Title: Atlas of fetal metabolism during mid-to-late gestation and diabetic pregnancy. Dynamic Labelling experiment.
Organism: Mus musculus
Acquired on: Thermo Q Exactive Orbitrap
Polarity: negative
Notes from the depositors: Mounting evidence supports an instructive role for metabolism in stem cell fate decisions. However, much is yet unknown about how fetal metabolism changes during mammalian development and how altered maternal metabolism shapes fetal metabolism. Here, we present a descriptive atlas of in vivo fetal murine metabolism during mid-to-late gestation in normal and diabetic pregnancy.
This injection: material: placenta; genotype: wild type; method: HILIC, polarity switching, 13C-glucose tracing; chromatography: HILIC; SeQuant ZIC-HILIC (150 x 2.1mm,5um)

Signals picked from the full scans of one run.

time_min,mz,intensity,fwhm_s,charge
5.19,194.9046,2.4e4,27,-
5.19,286.8897,2.4e4,27,-
5.19,258.0738,1.9e4,14,-
5.19,352.8601,1.7e4,24,-
5.19,225.0345,1.6e4,14,-
5.19,417.1784,1.5e4,14,-
5.19,140.0339,9.5e3,20,-
5.19,139.0751,8.7e3,24,-
5.19,125.0229,8.4e3,17,-
5.25,270.0646,1.1e5,21,-
5.25,172.9566,7.8e4,33,-
5.25,416.8405,5.7e4,27,-
5.25,166.0166,5.4e4,48,-
5.25,154.9460,5.4e4,33,-
5.25,174.0291,5.1e4,13,-
5.25,229.0473,5.1e4,17,-
5.25,255.1317,5.0e4,13,-
5.25,246.8971,4.3e4,30,-
5.25,264.0595,3.0e4,20,-
5.25,241.0933,2.6e4,29,-
5.25,211.0383,2.5e4,20,-
5.25,455.0962,2.1e4,23,-
5.25,341.1453,2.1e4,20,-
5.25,220.0816,1.8e4,42,-
5.25,203.0096,1.8e4,20,-
5.25,175.0601,1.8e4,41,-
5.25,252.0650,1.5e4,20,-
5.25,499.9192,1.4e4,20,-
5.25,133.0507,1.2e4,24,-
5.25,278.0878,1.2e4,21,-
5.31,391.5700,1.5e5,27,2
5.31,784.1478,1.4e5,27,1
5.31,265.0434,5.9e4,17,-
5.31,127.0386,2.9e4,36,-
5.31,232.9236,2.9e4,40,-
5.31,456.8329,2.8e4,24,-
5.31,255.0876,2.6e4,24,-
5.31,183.0398,2.3e4,14,-
5.31,393.9553,2.2e4,24,-
5.31,253.9052,2.1e4,27,-
